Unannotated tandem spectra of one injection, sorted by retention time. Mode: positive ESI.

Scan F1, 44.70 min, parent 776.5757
184.1110;13
251.0346;21
390.2540;27
468.3839;90
485.2566;34
511.5280;32
525.4528;39
635.7806;100
651.2889;29
678.5659;47
717.5256;9
733.4790;23
758.7816;17

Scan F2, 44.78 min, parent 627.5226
145.0435;3
203.1649;2
204.1177;6
266.2051;2
267.1804;2
269.2756;8
270.2573;8
271.1650;3
287.1758;3
322.2618;2
339.2164;47
340.2112;100
341.2105;73
342.3079;2
343.2654;3
344.2212;3
345.2749;4
461.7041;2

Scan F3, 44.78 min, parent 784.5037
125.0005;5
184.0729;100
185.0755;7
203.1414;4
207.9966;12
219.1734;14
270.8626;4
313.2740;16
325.7708;4
419.6691;4
537.1151;3
599.5046;5
645.9647;3
686.4266;18
782.6140;5

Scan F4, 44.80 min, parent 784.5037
184.0151;17
339.1779;19
437.1745;19
500.3777;51
510.3767;27
528.3023;27
546.1919;15
566.3965;30
577.5229;17
599.5579;51
621.3809;16
643.6308;66
645.4873;44
647.5909;20
684.3303;16
686.5350;100
687.5826;29
724.3519;19
725.5021;27
741.4974;68
758.7206;14
766.2449;31

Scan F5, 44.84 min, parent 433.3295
98.9841;100
208.9526;20
210.9498;29
212.9467;4
320.9182;4
322.9160;4

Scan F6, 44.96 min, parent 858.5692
207.8720;5
387.2640;20
447.1529;9
651.8604;16
672.5049;36
673.5442;90
674.7372;10
749.5547;12
760.7422;6
771.3650;100
775.2314;17
796.8461;13
827.6229;28
840.7166;13
841.3538;17
858.5647;19

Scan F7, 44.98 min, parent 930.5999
286.9361;100
287.9132;14
288.7926;2
339.2455;2
625.5443;66
626.5248;2
647.2295;3
648.2244;6
665.6577;2
666.5977;8
843.5107;6
912.5665;4

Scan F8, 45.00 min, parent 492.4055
106.8439;5
145.9171;5
149.0230;100
199.0172;5
208.0648;5
295.2010;5
409.2870;16
426.4008;5
447.3425;8
474.3474;10
475.3309;12

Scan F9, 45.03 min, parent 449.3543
99.0625;12
100.0357;8
141.1390;50
142.0715;47
148.9923;5
150.0803;4
151.1350;3
289.2342;39
290.1595;100
291.1154;89
307.1488;6
308.1886;15
309.2839;15
393.1629;3
431.4355;11
432.3431;5

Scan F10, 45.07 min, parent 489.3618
205.9703;5
208.0319;5
350.2784;35
351.3631;9
388.2481;7
406.3278;24
407.3447;5
436.3921;2
471.3100;52
472.3483;100
473.3365;36

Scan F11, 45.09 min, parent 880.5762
183.9625;100
185.0666;32
186.0643;5
552.4733;3
569.4738;7
570.4017;7
695.6562;5
782.5797;2
792.5365;2
793.5697;14

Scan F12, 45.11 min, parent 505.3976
198.0330;3
221.1171;2
233.0717;4
257.1585;8
307.2942;3
352.1992;6
363.4300;6
401.0210;6
411.8691;7
433.8587;4
445.2767;5
460.3952;100
464.2098;5
469.4840;5
487.3970;76
488.3538;48
489.0555;3

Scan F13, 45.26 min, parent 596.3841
327.0775;4
383.1398;31
439.2027;100
495.2646;15

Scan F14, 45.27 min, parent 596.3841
316.3144;7
351.1185;10
401.0202;12
460.4719;11
466.3556;7
551.3269;100
552.2687;9
578.6634;3

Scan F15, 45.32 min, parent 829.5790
98.1255;4
148.9984;5
178.9716;20
184.0730;31
185.0768;6
187.9536;5
198.7821;5
219.1737;100
348.6604;4
442.3748;5
460.3576;5
502.2483;5
519.9351;5
542.1041;4
542.1633;5
640.4221;5
651.5352;8
673.5165;16
699.2065;6
742.4406;6
801.7923;5
810.6260;4

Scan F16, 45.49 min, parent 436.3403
95.0857;4
98.9841;100
127.0175;2
133.0927;3
138.8577;3
149.0229;11
152.9252;3
154.1221;5
172.0188;3
184.1126;4
265.8793;3
313.1201;2
324.2302;7
336.8271;3
420.4686;3
420.5156;3

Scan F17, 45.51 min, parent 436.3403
153.9710;16
163.1165;9
210.8852;12
220.1364;27
266.1272;30
305.0422;5
306.2293;18
322.9540;68
324.1909;100
324.9689;66
325.9124;29
326.8810;16
329.1245;52
352.2118;12
380.0687;22
390.1966;36
391.4235;24
400.3319;36
401.6693;20
418.4234;62
419.3783;76
426.7867;26

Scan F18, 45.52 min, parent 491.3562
208.1043;19
214.1223;10
224.9080;12
310.2677;46
325.1649;6
390.3637;39
408.1903;12
416.7959;16
427.4248;14
429.4457;5
462.1808;9
463.6955;9
473.3984;21
474.3130;100
474.9637;7

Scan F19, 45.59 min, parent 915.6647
469.3592;100
673.7094;4
730.7068;5
759.6012;8
771.6113;2
856.7072;2
897.5715;5

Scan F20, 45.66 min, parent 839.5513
216.2595;21
345.3080;18
435.3199;28
502.0620;27
551.7899;23
562.2872;20
601.5959;19
654.3928;27
655.3956;37
656.3899;28
695.8788;17
698.6234;100
743.2614;21
746.6685;18
751.8580;21
765.4050;52
776.5841;17
780.3285;44
794.3872;42
796.7233;23
808.8447;24
821.5425;40

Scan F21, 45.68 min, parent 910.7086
282.9630;16
284.0080;5
285.0114;11
519.2988;9
647.5610;9
648.6272;27
649.5718;31
650.5641;62
725.5692;100
727.4353;72
769.6499;7
787.5995;12
788.7086;5
805.1633;7
812.3201;10
823.6063;13
826.5510;25
851.4410;67
852.5565;19
866.4697;5
893.4113;29
900.9963;7

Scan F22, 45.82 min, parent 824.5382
184.0055;100
341.2975;9
391.2350;5
504.3418;29
506.4677;4
524.4706;7
552.4332;10
568.1775;7
625.6257;5
641.6301;5
683.5798;8
726.4226;9
737.6049;5
765.4677;33
766.6798;4
768.4819;5
781.6084;6
790.5166;4
799.3633;8
806.5801;85
807.4631;5
808.5524;5

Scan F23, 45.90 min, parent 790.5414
341.2001;8
365.2163;7
392.2606;2
399.2569;7
524.3385;3
605.5954;2
649.4879;100
650.2615;3
667.5411;5
692.5233;2
729.5529;2
730.4966;3
747.6266;9
772.4760;30

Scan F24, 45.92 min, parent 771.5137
334.1858;3
382.2074;3
401.2269;4
487.2983;8
502.2025;12
503.2961;7
542.6663;3
552.4015;5
553.4857;11
599.6655;24
651.6594;7
673.5538;68
674.7477;5
689.8151;2
691.6216;12
712.9016;12
728.5605;8
753.6577;17
771.5101;100

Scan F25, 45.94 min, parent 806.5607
183.9712;51
185.0666;17
186.0423;5
208.0188;7
241.0964;8
370.1614;53
588.3158;100
589.0295;4
599.6605;6
621.5411;23
665.5699;26
708.6587;5
718.3990;2
719.4716;11
763.5383;4
788.5787;31
798.0271;3

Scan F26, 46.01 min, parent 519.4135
151.1182;5
235.1595;6
275.2556;5
277.0279;6
281.1300;7
316.0877;5
339.2977;7
434.2739;8
443.2311;13
445.5151;9
456.4531;5
459.3680;7
460.3409;10
461.2122;6
463.2757;10
474.3002;24
477.4864;23
484.1126;8
487.3237;12
501.4680;100
502.5078;14
503.2293;8

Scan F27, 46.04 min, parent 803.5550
184.0827;100
247.0889;10
294.0310;11
385.0991;10
390.3401;11
419.3876;23
463.2916;17
517.3776;17
538.0183;18
562.8176;14
608.5135;30
620.7955;11
649.5216;12
663.5405;22
680.7283;13
705.1313;13
744.4785;43
745.6498;20
757.8124;14
760.4752;48
785.6785;56
786.7622;54

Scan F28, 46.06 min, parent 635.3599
149.0358;2
161.0956;3
187.0516;1
207.0556;1
225.0670;16
233.1084;1
243.1139;14
253.0982;17
281.1295;3
289.0743;1
299.1747;2
309.1609;2
327.1233;1
337.1920;8
365.2241;2
429.1947;24
579.2974;2
635.3607;100

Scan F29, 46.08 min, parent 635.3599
161.0510;7
186.9644;8
225.0766;20
235.0265;4
243.2012;6
253.0517;24
276.2709;3
278.9990;2
299.2179;6
309.2200;8
334.6726;2
337.2509;14
365.2403;6
429.1502;100
469.3520;2
549.0942;3
579.2638;37
580.3738;4
617.4153;4

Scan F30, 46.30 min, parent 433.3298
98.9841;100
208.9526;19
210.9496;26
212.9463;3
222.0845;2
320.9182;4
322.9156;3

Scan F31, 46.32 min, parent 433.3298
123.1490;4
127.1088;5
141.1738;12
172.1691;8
209.0601;5
210.8176;6
275.1541;11
284.9663;4
289.2512;13
307.3737;5
318.8579;13
320.8724;100
321.9438;19
322.9183;95
323.8700;20
329.0924;5
345.0413;13
347.1924;5
375.2183;9
376.4521;5
390.2312;10
416.2745;11

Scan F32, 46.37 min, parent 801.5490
184.0065;8
219.1292;76
385.4517;9
453.4090;8
496.6732;8
497.4454;10
560.4598;9
615.7015;11
618.4608;11
660.5439;14
663.4257;11
667.3466;15
701.5564;9
703.5977;12
741.3723;8
742.6276;48
743.7092;31
745.3989;17
758.5826;32
783.8828;26
784.5961;29
801.5546;100

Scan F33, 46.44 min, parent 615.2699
239.1460;21
240.1122;8
241.1671;6
339.9684;6
340.9554;3
341.9325;15
570.3845;7
597.6031;19
598.2391;100

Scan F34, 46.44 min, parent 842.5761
110.1500;6
110.9235;6
184.0732;39
195.1523;7
198.9738;100
200.7822;5
203.9400;5
216.9837;11
236.9549;5
259.2464;6
278.2449;5
312.0150;5
339.2913;7
510.1987;7
653.3784;6
691.9525;5

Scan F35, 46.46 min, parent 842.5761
198.9583;49
537.1658;19
625.6204;12
634.6957;19
650.4889;30
655.7061;20
659.7034;14
665.6194;13
666.5595;44
688.5457;21
719.2218;30
725.6177;14
744.4169;27
755.4946;52
768.4971;49
779.6050;15
782.8198;54
783.5145;100
798.4276;19
806.5649;21
807.8263;16
824.6659;33

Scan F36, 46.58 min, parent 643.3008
176.8778;34
209.0586;31
313.2437;39
317.3489;26
329.1906;27
333.3544;13
339.3333;34
366.2751;84
502.4532;25
503.4871;13
533.3454;47
545.5170;35
583.5333;87
597.5231;60
625.6281;100

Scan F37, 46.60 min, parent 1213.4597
250.8061;7
312.1040;22
331.9639;14
461.2963;100
639.4763;38
775.3696;34
823.2717;10
898.6051;50
900.5708;52
989.3698;29
1064.4733;41
1070.4257;20
1155.2889;27
1170.5181;60
1177.8668;26

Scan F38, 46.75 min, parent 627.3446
137.0707;4
173.0380;10
187.0404;8
191.2186;7
199.1916;8
200.0959;6
202.1057;6
204.1042;9
265.1442;6
313.3787;11
338.3699;6
339.3212;56
340.2935;100
341.2884;82
342.2677;24
343.2572;9
369.4311;5
394.2221;5
395.2988;8
463.3782;10
515.4690;5
540.6237;4

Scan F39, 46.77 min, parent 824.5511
184.0151;17
341.3626;7
386.1435;13
387.1869;25
393.3913;9
437.2314;7
504.3289;13
605.2712;14
606.2915;46
637.4977;8
639.4528;10
683.5643;16
723.5966;15
726.5592;8
739.6179;9
762.4635;7
765.4729;100
768.4894;14
778.4480;11
788.8000;8
796.6274;9
806.4943;68

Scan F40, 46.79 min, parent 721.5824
184.1038;9
217.1996;5
311.2544;3
312.0389;2
341.2975;5
345.2025;3
368.8364;5
395.3779;7
464.3030;5
499.6819;2
504.2313;6
578.5031;3
579.4922;3
587.4320;5
601.3256;6
623.3535;14
624.5577;10
675.6147;10
679.4288;3
680.1407;5
704.4529;2
721.5754;100

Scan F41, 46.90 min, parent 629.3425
190.9725;19
267.1291;16
273.1683;31
285.3041;10
290.2429;32
340.1796;25
341.1919;81
343.3964;54
346.2319;29
364.4278;23
377.3080;100
410.3019;19
415.5028;8
485.3070;10
514.4139;19
525.9241;16
534.2766;17
597.4991;83
607.1224;38
610.7299;11
611.7002;19

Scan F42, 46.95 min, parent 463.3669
141.0864;27
142.1164;37
155.1957;15
156.1428;20
183.0837;11
193.0973;10
290.2349;45
291.1385;38
295.1469;35
304.2122;23
305.2297;57
308.2304;35
309.1043;27
322.2621;15
323.3064;27
333.0901;47
351.0746;100
391.3952;21
421.3332;12
427.4027;13
445.3146;100
446.1769;46

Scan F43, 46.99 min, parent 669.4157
253.2387;50
285.2572;21
297.3035;15
337.3836;100
381.3594;26
495.3671;12
558.3942;24
608.7929;44
613.4916;11
651.4453;55

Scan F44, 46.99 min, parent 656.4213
443.1772;5
499.2391;100
555.3021;66
611.3647;15

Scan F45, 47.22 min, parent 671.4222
169.0537;3
312.3176;6
361.1483;5
395.3642;3
401.3996;5
415.2478;5
483.3682;4
509.2143;3
545.5363;4
551.6129;7
573.4531;37
591.8450;7
608.5912;3
611.3975;12
612.4616;100
613.3646;12
618.6407;4
626.2468;5
628.5336;3
636.4476;4
653.5418;34
654.3893;34

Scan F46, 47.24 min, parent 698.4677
145.0893;16
184.0124;16
211.1780;17
236.0681;9
256.0581;13
261.2737;19
271.2213;12
288.0530;14
361.1699;18
373.1088;17
375.2800;19
413.3463;25
452.0476;10
493.1128;11
514.2881;15
527.5154;28
574.4606;32
625.5819;17
636.8760;33
642.5880;100
646.3214;20
680.5474;32

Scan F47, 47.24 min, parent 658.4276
444.1790;4
445.1829;4
499.2402;9
500.2423;62
501.2453;100
556.3051;27
557.3078;79
612.3627;2
613.3702;20

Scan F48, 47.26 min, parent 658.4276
136.0870;16
251.1733;6
293.3532;20
303.3471;17
354.2492;12
471.8467;5
505.4152;10
527.5873;5
557.2678;17
599.8018;21
602.1158;8
613.3669;100
613.9807;10
615.3741;7
616.2451;26
619.5657;35
622.5967;6
639.3939;18
640.3518;7
641.5938;41
646.0363;13

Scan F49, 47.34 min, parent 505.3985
125.0866;6
165.1829;12
168.1810;23
181.1301;11
274.2943;9
277.2737;7
293.2883;27
294.1551;13
313.7906;16
343.0072;34
350.3524;8
379.0168;11
393.2020;17
403.0979;22
417.1761;34
433.1704;39
447.3766;19
449.1379;27
478.3267;16
487.1485;100
487.8803;64
488.5266;23

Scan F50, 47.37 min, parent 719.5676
183.9932;88
255.1183;13
423.2399;32
435.3136;32
437.3264;45
439.4063;37
463.2619;43
509.0485;65
573.7518;33
595.5854;100
600.5632;31
602.5847;23
603.4989;9
621.7043;87
634.8623;47
680.9159;75
700.9883;12
701.6552;56

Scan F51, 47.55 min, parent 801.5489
184.0662;8
218.0678;18
385.7908;5
451.3005;10
469.4210;9
493.3087;7
559.3639;6
617.3781;5
660.5620;46
677.5660;6
678.6840;6
689.4330;7
714.7965;5
739.6218;10
741.5865;13
742.6300;18
743.2825;56
744.0437;14
757.6101;10
758.4595;28
783.6237;74
801.5544;100

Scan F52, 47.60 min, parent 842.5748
184.0376;24
280.1926;11
435.2111;13
457.1849;26
538.4030;13
651.6519;14
657.7031;72
659.4514;38
674.4808;21
676.4310;80
688.4978;30
690.4065;32
744.5387;56
755.4774;16
757.5718;50
768.5824;23
782.6052;31
783.4755;100
798.0985;13
801.1068;12
814.4557;12
824.5555;99

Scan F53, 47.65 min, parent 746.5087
266.3179;4
267.1678;2
291.2361;3
364.2274;100
383.2969;32
605.3999;6
648.7860;2
728.6028;17

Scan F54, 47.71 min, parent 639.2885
99.0262;3
100.0297;1
101.0220;2
147.1165;2
148.1198;1
189.1635;1
370.1680;1
373.0431;1
394.0711;1
395.0675;1
449.1303;3
450.1332;7
451.1298;11
639.2893;100

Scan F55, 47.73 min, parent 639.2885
210.0160;1
257.0132;1
313.2008;1
315.1504;1
328.3344;1
338.9499;1
353.3051;6
369.3060;2
371.1235;3
372.0706;1
373.0405;4
387.0825;1
395.1008;1
399.1880;1
401.2211;1
450.2044;4
451.0360;11
526.0067;1
582.3076;1
583.3028;3
621.8494;1
639.2932;100

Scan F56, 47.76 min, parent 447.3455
85.1143;7
141.0256;50
149.0203;12
170.0469;3
208.0628;11
241.2416;2
287.2787;2
289.0804;100
306.2307;4
307.1760;17
364.1782;28
365.3537;2
429.7369;2
430.3760;53
431.3954;5

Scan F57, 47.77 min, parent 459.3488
170.0258;9
206.0206;24
320.3547;4
376.2502;64
377.2062;5
442.2912;100
443.3571;13

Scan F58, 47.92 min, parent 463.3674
141.1523;43
142.1252;18
155.0779;33
156.0517;24
157.0806;10
289.3049;22
290.1335;45
291.1791;28
295.1637;21
303.3088;22
304.1872;46
305.1826;60
308.0983;18
309.1683;22
323.2442;20
333.1913;10
351.2042;28
380.3190;11
391.3978;19
403.3734;17
445.4824;100
446.1790;87

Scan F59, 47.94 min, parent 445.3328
170.0814;6
205.9818;21
362.2348;53
409.4337;2
428.3229;100
429.1433;29

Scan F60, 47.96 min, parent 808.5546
184.1155;27
207.9180;18
370.0907;3
412.1154;3
421.1505;8
482.2449;23
570.3992;5
590.4435;8
601.4997;12
623.5779;100
666.7906;5
667.6643;47
685.6763;4
710.6198;21
721.4518;28
747.5413;4
749.6051;6
764.4445;4
765.4692;8
772.6915;3
773.4215;5
790.6262;47

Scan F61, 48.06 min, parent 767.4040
187.0821;18
334.3574;15
342.2970;14
425.4305;8
451.2547;15
467.7805;16
501.2010;26
574.4399;28
626.4314;100
641.6865;7
647.6357;19
669.3228;23
672.4543;48
708.7141;17
725.0334;9
732.3735;14
746.6875;49
750.5282;26
765.3502;9

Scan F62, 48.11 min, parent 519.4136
181.0931;9
208.2207;8
252.2936;30
253.2538;34
281.0449;11
284.2988;12
333.3592;16
347.3055;9
392.2070;9
457.3081;11
459.4366;12
461.3911;40
462.3167;10
473.7788;42
474.4482;77
475.4230;15
477.1515;8
483.8318;13
491.7318;10
501.4431;100
502.6077;21
510.8951;16

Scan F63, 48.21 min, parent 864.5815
184.1593;12
258.0719;48
566.3923;19
607.5749;52
608.6094;8
624.2493;7
651.7538;13
679.5533;40
681.5198;7
691.5382;7
763.6542;48
766.6399;19
777.5574;13
779.5582;13
784.5487;100
785.2308;7
804.1984;15
805.6184;15
820.3268;11
830.5940;18
846.6305;27
852.8199;8

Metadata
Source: Mus musculus
MS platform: LTQ Orbitrap Velos
Sample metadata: method: LC-MS/MS lipidomics, positive mode, C18 150 mm; treatment: wild-type West Nile virus; material: brain cortex; time: 1 days; extract: MPLEx chloroform/methanol, lipid phase; strain: C57BL/6J
Title: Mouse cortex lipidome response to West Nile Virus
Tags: omics, lipidomics, WNV
